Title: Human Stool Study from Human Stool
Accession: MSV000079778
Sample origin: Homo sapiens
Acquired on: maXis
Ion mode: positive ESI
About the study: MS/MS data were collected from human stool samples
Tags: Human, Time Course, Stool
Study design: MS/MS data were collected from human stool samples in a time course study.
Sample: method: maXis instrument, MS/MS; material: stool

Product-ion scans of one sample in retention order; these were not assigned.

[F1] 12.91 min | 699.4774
117.0922:3 175.1337:4 177.1181:3 186.1225:2 291.2182:2 313.2013:2 331.2107:3 371.2438:2 389.2509:5 390.2625:2 447.2914:5 448.2965:3 505.3364:6 506.3445:3 563.3747:3 621.4193:5 679.4604:2 699.4777:100

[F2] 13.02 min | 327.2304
123.1155:11 124.0967:10 138.1001:12 153.1323:11 156.9786:11 165.1131:24 174.9958:12 180.1049:13 191.0488:11 191.1834:11 207.1283:11 217.8915:11 246.9226:12 252.9181:11 261.8919:19 285.3027:11 325.2086:11 327.2299:100

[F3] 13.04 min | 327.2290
115.9660:9 140.0692:12 142.1210:10 143.0016:11 148.0867:20 165.1091:10 169.0182:11 176.8783:9 184.9926:11 188.9308:9 192.8722:11 196.9624:10 210.0556:12 213.0654:10 215.8861:21 225.0737:10 243.8845:13 327.2280:100

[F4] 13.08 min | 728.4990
107.0182:5 115.0760:8 117.0914:5 157.1022:8 175.1311:11 309.8658:6 331.2061:7 389.2548:15 407.1722:5 442.2589:6 447.3000:7 503.3271:5 505.3303:9 518.0706:5 563.3723:5 621.4097:10 679.8023:5 728.4985:100

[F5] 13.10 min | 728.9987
117.0910:5 157.1240:3 186.1253:8 186.1623:3 233.1779:3 313.1977:4 331.2131:3 389.2499:11 447.2940:4 455.2443:3 503.3090:3 505.3304:4 506.3391:4 620.3988:4 621.4265:3 679.4564:3 681.3784:3 729.0007:100

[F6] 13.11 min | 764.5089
102.0715:17 117.0881:13 145.0674:14 149.0883:13 177.1135:25 203.1020:15 222.1408:15 236.1600:18 293.2130:13 295.9251:13 304.8094:13 357.2838:19 448.4038:14 680.4673:18 728.4960:44 728.9955:47 729.5041:30 764.5049:100

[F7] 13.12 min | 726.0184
117.0902:62 175.1335:65 186.1245:87 215.1440:28 233.1759:56 244.1685:32 313.1970:42 331.2107:37 389.2517:96 447.2912:100 505.3364:61 506.3344:29 563.3759:40 564.3760:33 621.4184:48 622.4318:30 679.4587:39 680.4701:39

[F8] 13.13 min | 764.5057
115.0831:6 149.0905:6 157.1278:17 165.0924:9 175.1315:14 333.1314:6 412.0594:6 412.2249:6 461.3288:7 561.1837:7 563.3666:6 716.4678:7 728.4913:38 728.9976:29 729.5068:27 730.0020:14 737.5027:12 764.5008:100

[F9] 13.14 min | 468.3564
77.0914:9 100.9499:9 121.0639:9 145.0577:9 147.1190:9 159.1174:9 165.0796:9 181.1224:9 186.0691:11 192.9433:9 204.1115:9 293.2229:10 305.2807:18 315.2278:9 341.1828:9 395.1763:11 466.5326:13 468.3578:100

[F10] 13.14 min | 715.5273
108.0840:24 117.0898:97 157.1042:43 157.1221:26 175.1330:100 186.1230:34 233.1751:54 313.1946:27 331.2079:55 371.2369:30 389.2497:99 390.2523:38 447.2909:97 505.3309:97 563.3713:49 621.4197:51 679.4559:26 679.4655:34

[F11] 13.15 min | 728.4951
117.0912:6 157.1019:4 175.1319:3 186.1226:3 233.1743:3 313.1941:2 331.2049:2 371.2356:2 389.2509:4 390.2550:2 447.2920:6 448.2919:2 505.3322:4 506.3298:2 563.3722:5 621.4211:4 679.4579:3 728.4946:100

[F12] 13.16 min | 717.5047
117.0904:50 157.1032:33 157.1166:22 175.1332:49 186.1255:45 233.1730:41 313.1973:42 331.2072:47 332.2143:20 389.2505:100 390.2576:22 447.2928:86 448.2935:28 505.3322:69 563.3724:53 564.3740:19 621.4158:35 679.4557:27

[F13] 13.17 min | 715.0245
117.0895:45 157.1035:17 175.1329:68 186.1252:24 233.1716:25 313.1981:16 331.2092:21 371.2405:21 389.2509:74 390.2535:16 447.2907:100 503.3217:16 505.3311:60 506.3382:19 563.3736:55 564.3745:16 621.4127:38 679.4577:30

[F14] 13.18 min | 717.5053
115.0746:27 117.0904:94 157.1015:37 157.1213:40 175.1327:82 186.1226:30 233.1750:37 313.1987:42 331.2090:47 389.2491:100 447.2905:98 448.2928:33 505.3342:88 506.3363:28 563.3753:99 621.4160:48 679.4572:55 680.4624:29

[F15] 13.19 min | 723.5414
117.0901:61 157.1039:34 175.1335:45 186.1212:38 215.1430:38 233.1725:36 313.1973:26 331.2091:21 389.2493:100 390.2490:20 445.2727:19 447.2906:72 503.3193:21 505.3321:47 563.3801:53 564.3847:29 621.4149:38 679.4561:30

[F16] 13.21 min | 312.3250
100.9579:8 108.0425:8 116.1096:10 117.0881:8 157.1054:8 158.0911:7 158.1636:8 172.0811:8 181.1010:9 191.0897:9 198.1943:9 211.0822:10 232.1479:8 244.0414:7 264.0123:9 270.0865:7 310.3106:15 312.3255:100

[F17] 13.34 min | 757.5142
115.0757:4 117.0922:13 157.1044:7 157.1237:4 159.1323:3 175.1319:4 186.1214:5 233.1773:5 292.2125:3 389.2501:7 389.3035:3 429.2681:3 447.2912:10 448.2914:3 505.3322:7 563.3713:10 679.4487:5 757.5145:100

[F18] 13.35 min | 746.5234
115.0726:21 117.0913:32 157.1019:36 157.1219:37 175.1318:53 186.1255:28 215.1650:19 233.1712:23 313.1969:21 331.2057:23 389.2501:100 429.2833:20 447.2897:75 505.3369:55 563.3715:46 621.4167:43 679.4574:40 737.5010:20

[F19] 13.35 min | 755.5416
117.0905:43 157.1035:31 175.1293:70 186.1220:43 233.1771:60 251.1880:33 291.2155:35 313.1937:35 371.2436:38 389.2497:61 390.2572:33 447.2926:100 448.2976:33 505.3308:81 563.3725:79 564.3798:31 737.4989:51 738.5090:34

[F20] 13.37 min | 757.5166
117.0897:3 157.1036:3 175.1314:4 186.1223:2 215.1435:2 233.1763:4 244.1656:2 331.2035:3 389.2522:5 447.2911:5 448.2955:3 505.3350:4 506.3361:2 563.3739:5 621.4163:2 622.4153:2 679.4558:3 757.5153:100

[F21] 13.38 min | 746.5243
117.0911:77 157.1043:32 157.1187:39 175.1319:64 186.1237:33 233.1750:37 313.1970:39 331.2083:33 371.2388:28 389.2516:83 390.2501:25 447.2930:100 505.3363:76 563.3724:40 621.4150:54 679.4557:45 737.4990:28 738.5022:25

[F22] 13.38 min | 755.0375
117.0911:49 157.1039:73 175.1322:76 186.1248:83 215.1474:26 233.1733:66 313.1994:42 331.2086:40 389.2494:85 447.2917:100 503.3172:27 505.3336:96 563.3752:100 564.3817:35 621.4188:68 679.4577:60 680.4561:51 737.5039:46

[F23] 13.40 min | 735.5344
108.0849:94 115.0734:72 117.0900:83 137.1073:63 157.1221:65 158.1271:26 166.1310:26 175.1316:100 176.1370:35 179.0664:22 204.1533:32 233.1751:47 251.1833:40 289.1953:21 291.2175:46 367.2635:37 483.3468:25 595.1840:24

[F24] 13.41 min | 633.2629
146.0958:11 222.8005:12 241.1494:11 285.1139:20 285.1371:11 327.2231:14 333.1178:100 334.1261:27 335.1278:11 345.1164:39 351.3278:11 357.2616:11 374.1839:12 379.2495:11 547.2757:11 630.0793:12 630.4472:12 631.4321:14

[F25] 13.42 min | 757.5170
117.0903:3 157.1038:2 175.1328:4 186.1241:3 233.1740:2 331.2089:3 389.2495:6 429.2774:2 447.2907:5 448.2943:2 505.3330:5 506.3351:1 563.3744:4 564.3754:2 621.4131:5 679.4565:3 737.4960:2 757.5175:100

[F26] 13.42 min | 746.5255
115.0745:23 117.0916:57 157.1043:29 157.1204:36 175.1331:71 186.1225:33 233.1748:33 313.1971:39 331.2083:28 389.2494:96 447.2904:100 448.2980:28 505.3328:85 506.3376:21 563.3755:75 621.4193:39 679.4590:52 737.5026:28

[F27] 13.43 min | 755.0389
117.0897:61 157.1024:41 157.1230:27 175.1318:76 186.1237:66 233.1738:42 313.1981:26 331.2077:35 389.2504:95 447.2924:87 448.2906:42 505.3331:100 506.3386:26 563.3746:77 564.3742:29 621.4140:74 679.4566:54 737.4971:51

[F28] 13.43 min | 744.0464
108.0853:26 115.0741:24 117.0903:81 157.1044:20 157.1220:27 175.1319:100 186.1235:35 233.1746:34 313.1988:34 331.2094:34 389.2495:91 447.2930:85 503.3195:19 505.3336:52 563.3739:60 621.4167:51 679.4586:32 737.4973:42

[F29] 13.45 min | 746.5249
115.0741:28 117.0905:55 157.1037:50 157.1218:31 175.1330:87 186.1230:35 233.1736:54 313.1969:35 331.2094:53 389.2498:100 390.2509:28 447.2907:87 505.3327:83 506.3383:37 563.3745:60 621.4156:58 679.4588:46 737.5016:40

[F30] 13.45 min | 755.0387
117.0903:72 157.1022:41 157.1209:29 175.1320:73 186.1230:60 215.1424:30 233.1730:33 313.1978:36 331.2081:45 389.2491:69 390.2520:27 447.2930:100 448.2948:32 505.3344:90 563.3742:53 621.4180:70 679.4558:48 737.4984:39

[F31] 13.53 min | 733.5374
108.0852:7 135.0726:9 141.1033:7 144.8706:9 157.1197:11 166.1342:10 175.1284:27 183.1096:9 190.1204:8 345.2141:7 349.2563:10 453.2431:7 464.0512:7 509.2658:7 647.9056:7 654.0472:8 730.4301:7 733.5453:100

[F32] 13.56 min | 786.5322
117.0883:9 175.1333:16 179.0669:7 186.1805:5 273.1608:5 331.2089:6 389.2540:6 447.2897:10 505.3349:18 506.3284:7 561.3580:5 563.3623:5 621.4100:8 679.4576:5 737.5067:7 749.2502:6 777.5439:5 786.5349:100

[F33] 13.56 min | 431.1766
119.0879:9 120.8602:11 128.9928:9 135.0795:8 137.1387:9 139.0682:9 151.0405:10 151.0754:13 164.0843:13 191.1060:17 192.1039:12 402.1282:10 403.1054:11 415.1485:27 416.8372:9 428.4382:9 429.3176:9 431.1765:100

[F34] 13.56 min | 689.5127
103.0515:4 190.9023:4 229.0412:4 233.1720:5 250.0955:5 272.2066:4 317.2842:4 333.2066:5 337.8707:4 365.2590:4 391.1313:5 396.2427:5 439.2856:4 482.3096:5 502.3497:4 511.4658:7 627.4515:5 689.5130:100

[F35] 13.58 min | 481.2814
109.0985:9 119.0836:12 125.1088:10 137.0668:10 184.0575:10 208.0687:9 243.1254:9 256.2597:8 345.2378:10 360.2032:10 421.3552:9 438.3612:9 461.4231:19 465.2378:10 475.7926:8 479.2833:8 479.4342:17 481.2811:100

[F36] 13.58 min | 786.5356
117.0913:4 175.1318:5 179.1210:3 215.1507:3 234.1811:3 235.1561:3 313.1983:3 331.2056:4 389.2495:7 390.2502:3 447.2918:6 505.3318:6 506.3408:4 563.3685:8 621.4125:7 679.4469:3 737.5017:4 786.5341:100

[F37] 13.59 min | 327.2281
149.1144:14 157.1124:15 165.1149:14 185.1081:15 196.1422:13 202.8629:16 207.1208:15 212.2470:15 218.8803:17 241.1181:14 249.0311:14 256.2597:20 259.2019:15 284.2922:16 285.1301:14 325.2086:31 325.3323:19 327.2293:100

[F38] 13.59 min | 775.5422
117.0899:64 157.1034:66 157.1217:59 175.1326:92 179.0683:31 186.1213:38 233.1740:47 389.2476:100 390.2549:31 447.2905:65 505.3310:76 506.3303:35 563.3732:87 564.3782:31 621.4158:54 622.4189:33 679.4596:63 737.4987:49

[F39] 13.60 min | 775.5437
117.0893:59 157.1039:35 175.1329:59 179.0668:22 186.1211:46 233.1730:52 313.1966:29 331.2057:24 371.2411:30 389.2487:72 390.2531:25 447.2928:99 505.3333:100 506.3338:22 563.3750:61 621.4111:83 679.4575:54 737.4967:35

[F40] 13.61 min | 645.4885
97.0632:7 137.0666:7 177.1181:8 178.0584:7 222.1389:6 251.0426:7 353.2186:7 365.2314:8 371.1747:7 378.3318:7 427.9322:6 483.3010:7 506.3494:7 509.2968:7 516.3235:7 533.3583:7 643.4940:12 645.4873:100

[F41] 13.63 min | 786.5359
117.0902:3 157.1023:2 157.1177:2 175.1308:3 186.1245:3 206.1386:1 233.1724:2 389.2495:4 447.2902:7 448.2910:2 505.3302:5 506.3380:2 563.3746:4 564.3778:3 621.4152:5 679.4557:3 737.4989:3 786.5349:100

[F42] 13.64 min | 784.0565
117.0900:52 157.1017:36 157.1208:34 175.1312:49 186.1228:59 215.1470:29 233.1738:46 313.1986:33 331.2064:47 389.2476:65 447.2905:100 448.2962:28 505.3326:73 506.3374:29 563.3715:67 621.4140:70 679.4552:59 737.4976:47

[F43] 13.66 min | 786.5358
117.0905:3 157.1029:2 175.1323:3 186.1227:3 215.1439:2 233.1743:2 389.2480:6 447.2919:6 448.2927:2 505.3321:5 563.3736:5 564.3772:2 621.4147:3 622.4180:2 679.4592:4 680.4606:2 737.4963:2 786.5363:100

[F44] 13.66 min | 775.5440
117.0902:85 157.1015:35 157.1212:32 175.1314:96 186.1227:40 233.1751:48 313.1955:24 331.2078:33 389.2471:95 447.2897:100 448.2911:27 505.3316:84 506.3355:26 563.3716:70 564.3766:25 621.4158:49 679.4539:51 737.4999:32

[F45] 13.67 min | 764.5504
99.0795:16 108.0856:52 115.0750:33 117.0901:79 137.1059:56 157.1219:59 159.1388:15 166.1271:19 173.1182:16 175.1328:100 176.1393:15 195.1479:13 233.1729:41 234.1768:17 291.2155:14 309.2261:19 367.2736:17 425.3105:13

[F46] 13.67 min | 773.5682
115.0736:26 117.0905:64 157.1035:40 157.1195:38 175.1331:76 186.1220:55 233.1743:47 313.1983:28 331.2078:38 371.2391:27 389.2494:94 447.2903:100 505.3326:91 563.3738:60 564.3732:24 621.4152:67 679.4550:41 737.4949:39

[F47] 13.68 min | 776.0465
117.0898:65 157.1043:33 157.1195:23 175.1325:76 186.1225:51 233.1734:57 313.1960:26 331.2072:32 389.2491:99 447.2921:100 448.2953:22 505.3313:75 563.3716:78 564.3751:25 621.4145:45 622.4163:27 679.4559:45 737.5008:37

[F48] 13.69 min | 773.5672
115.0741:23 117.0899:67 157.1020:28 157.1207:30 175.1323:94 186.1236:46 233.1745:50 313.1971:26 331.2073:32 371.2369:27 389.2489:88 447.2906:100 448.2964:28 505.3309:90 563.3738:62 621.4130:61 679.4557:55 737.4952:41

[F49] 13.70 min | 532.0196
155.0829:16 165.0868:26 174.0748:16 175.0345:18 175.0632:18 175.1292:24 182.0647:16 233.1903:17 247.2120:18 249.0557:19 351.2325:20 389.2455:20 409.4156:16 409.7656:18 438.7859:20 447.2925:27 468.2267:19 532.0184:100

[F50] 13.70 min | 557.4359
121.0263:5 167.0926:6 167.1440:6 168.0782:6 217.0755:7 230.0020:6 248.1473:5 305.0825:5 333.2502:6 346.2526:5 359.1459:6 439.3148:6 445.1670:7 498.7566:5 524.3672:5 553.4629:7 555.3969:6 557.4356:100

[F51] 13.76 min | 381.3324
125.0988:8 127.1078:7 143.0126:7 151.0721:8 165.1734:8 179.0277:9 191.0586:9 218.0428:7 249.1845:8 263.2463:9 267.0916:8 280.1606:8 283.1730:8 310.2981:7 339.1857:7 343.9037:7 379.2522:8 381.3315:100

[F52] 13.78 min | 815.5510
115.0745:13 117.0912:17 121.0257:14 157.1017:25 175.1311:26 179.0676:22 186.1255:20 233.1792:13 313.1993:18 389.2457:11 448.2861:16 505.3327:15 563.3832:16 621.4164:21 786.5291:20 786.5734:11 787.0357:17 815.5618:100

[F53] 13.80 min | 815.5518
121.0275:7 157.0981:7 179.0676:8 180.0678:6 186.1237:7 233.1781:9 244.1676:8 313.1972:5 371.2300:8 389.2473:15 429.2809:6 447.2900:6 505.3428:7 563.3779:15 621.4146:5 786.5295:10 795.5580:7 815.5569:100

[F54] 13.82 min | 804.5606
115.0750:40 117.0891:62 121.0272:53 157.1209:54 175.1296:60 179.0684:31 186.1223:43 233.1747:43 371.2428:29 389.2485:100 447.2888:61 505.3316:47 563.3794:42 621.4110:70 679.4501:49 684.3973:28 737.4989:49 795.5329:28

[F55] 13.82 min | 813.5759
117.0899:74 157.1209:46 175.1306:78 179.0690:51 186.1214:100 233.1756:32 313.1981:58 331.2103:45 371.2420:32 389.2482:41 447.2853:86 505.3304:68 561.3558:32 563.3701:57 621.4099:61 679.4495:73 737.4969:41 795.5455:47

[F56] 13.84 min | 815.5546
117.0889:4 157.1006:3 157.1208:4 175.1310:4 186.1232:5 233.1741:3 389.2468:4 447.2907:7 448.2906:3 505.3337:5 506.3351:3 563.3732:5 621.4136:4 622.4218:3 679.4525:4 737.4968:4 795.5331:2 815.5552:100

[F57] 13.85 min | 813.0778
115.0739:35 117.0898:92 157.1033:71 175.1315:63 186.1211:59 215.1427:63 233.1722:39 313.1977:34 389.2509:82 447.2901:100 448.2942:35 505.3296:90 563.3728:80 564.3767:41 621.4094:74 679.4547:55 737.4933:53 795.5369:36

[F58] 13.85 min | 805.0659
117.0888:58 157.1212:29 175.1303:81 186.1222:54 233.1731:36 313.1976:26 331.2083:30 389.2466:71 445.2679:28 447.2884:100 505.3308:53 563.3708:69 564.3704:32 621.4147:49 679.4539:52 680.4610:29 737.4916:32 795.5316:41

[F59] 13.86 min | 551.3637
157.1270:8 161.0834:9 174.0676:8 174.1017:9 175.1366:10 213.1191:9 247.1614:8 351.2236:17 371.2346:10 380.2629:9 389.2566:21 438.2841:13 447.2894:8 447.7573:8 503.2982:10 549.2610:9 549.3170:9 551.3634:100

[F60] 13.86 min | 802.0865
117.0894:58 157.1024:27 157.1228:47 175.1313:100 186.1220:55 233.1735:40 255.1558:27 313.1953:33 331.2107:31 371.2371:28 389.2502:68 447.2883:66 505.3314:72 563.3699:78 621.4152:40 679.4500:58 737.4931:33 795.5378:26

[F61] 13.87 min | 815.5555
117.0904:2 157.1025:3 157.1207:2 175.1326:4 186.1230:4 233.1742:2 313.1965:2 331.2086:2 389.2499:5 447.2896:5 505.3296:5 563.3715:4 621.4144:3 679.4563:3 680.4589:2 737.4943:2 795.5355:2 815.5549:100

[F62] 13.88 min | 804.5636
115.0755:24 117.0900:66 157.1016:52 157.1183:32 175.1320:81 186.1228:33 233.1740:39 331.2062:36 389.2488:100 447.2897:88 505.3318:71 563.3721:53 621.4116:67 679.4540:66 680.4559:26 737.4962:56 738.4990:24 795.5390:33

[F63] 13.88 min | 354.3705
96.0882:2 107.0730:2 109.1023:2 114.0913:2 116.1056:2 130.1215:4 136.8894:2 149.1261:2 152.1120:2 163.1094:1 172.1688:2 216.0833:2 230.1520:2 284.2932:45 285.2940:11 312.3225:2 346.1961:2 354.3710:100

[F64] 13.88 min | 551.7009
117.0896:14 165.1630:8 175.1339:8 233.1698:11 255.1538:8 321.1902:10 371.7370:8 380.7487:8 389.0967:10 389.2556:14 409.2604:18 438.2875:11 447.2856:16 463.2109:10 505.3253:9 530.3315:9 549.4272:12 551.6993:100

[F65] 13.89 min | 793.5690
108.0833:100 115.0744:45 117.0891:72 137.1053:57 157.1217:56 166.1283:47 175.1310:78 176.1351:20 195.1492:25 215.1662:19 233.1720:35 251.1837:22 291.2151:26 309.2313:25 349.2541:16 367.2663:19 425.3081:17 483.3654:17

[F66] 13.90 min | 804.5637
115.0741:32 117.0903:91 157.1022:50 157.1207:39 175.1320:90 186.1222:41 215.1431:31 233.1735:48 313.1970:40 331.2089:40 389.2491:94 447.2897:100 505.3310:87 563.3716:70 621.4125:72 679.4534:56 737.4997:44 795.5352:34

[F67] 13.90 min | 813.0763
117.0904:52 157.1022:32 157.1200:25 175.1326:69 186.1231:67 215.1448:25 233.1743:47 389.2481:62 447.2892:83 448.2931:24 505.3315:100 506.3377:25 563.3719:75 621.4149:74 622.4148:28 679.4548:65 737.4954:46 795.5381:35

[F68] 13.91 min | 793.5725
101.0944:20 108.0847:100 115.0738:67 117.0903:93 137.1047:46 157.1210:76 158.1268:16 166.1269:39 175.1333:86 176.1327:18 195.1467:21 231.1588:23 233.1749:62 234.1756:17 251.1803:14 309.2205:27 367.2595:17 425.3091:29

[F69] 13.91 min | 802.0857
115.0741:28 117.0899:96 157.1029:36 157.1205:36 175.1322:96 186.1215:46 233.1733:56 291.2168:35 313.1985:40 331.2075:31 389.2483:84 447.2902:100 505.3311:89 563.3729:71 621.4137:94 679.4518:73 737.4955:67 795.5380:39

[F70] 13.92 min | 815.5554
117.0902:2 157.1007:2 175.1319:3 186.1219:2 215.1436:2 233.1721:2 331.2064:2 389.2477:3 447.2889:4 505.3303:4 563.3712:4 564.3739:2 621.4119:3 622.4164:2 679.4548:3 737.4952:3 795.5330:2 815.5549:100

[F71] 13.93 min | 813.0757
117.0898:34 157.1015:42 157.1204:32 175.1313:56 186.1226:61 215.1447:27 233.1736:49 244.1631:34 331.2063:25 389.2484:68 447.2896:100 505.3316:89 563.3719:60 564.3760:27 621.4144:70 679.4546:67 737.4963:45 795.5396:29

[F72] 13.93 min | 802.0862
115.0747:31 117.0897:78 157.1016:41 157.1199:43 175.1319:90 186.1225:48 233.1729:54 331.2074:27 371.2379:25 389.2482:100 447.2899:88 505.3328:87 563.3707:71 621.4142:48 679.4550:64 680.4559:28 737.4930:51 795.5371:32

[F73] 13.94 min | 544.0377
117.0890:51 157.1218:31 175.1282:37 313.1943:34 331.2076:33 342.2241:30 351.2222:52 389.2485:100 390.2563:30 409.2587:58 409.7851:27 438.2854:97 439.2842:31 447.2929:82 448.2884:33 467.3040:28 505.3301:83 542.3932:30

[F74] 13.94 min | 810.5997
117.0899:51 157.1033:32 175.1320:70 186.1224:45 215.1447:32 233.1735:52 313.1963:30 331.2054:46 389.2473:78 447.2891:87 448.2950:28 505.3318:100 506.3341:25 563.3708:79 621.4119:62 679.4555:57 737.4937:46 795.5380:36
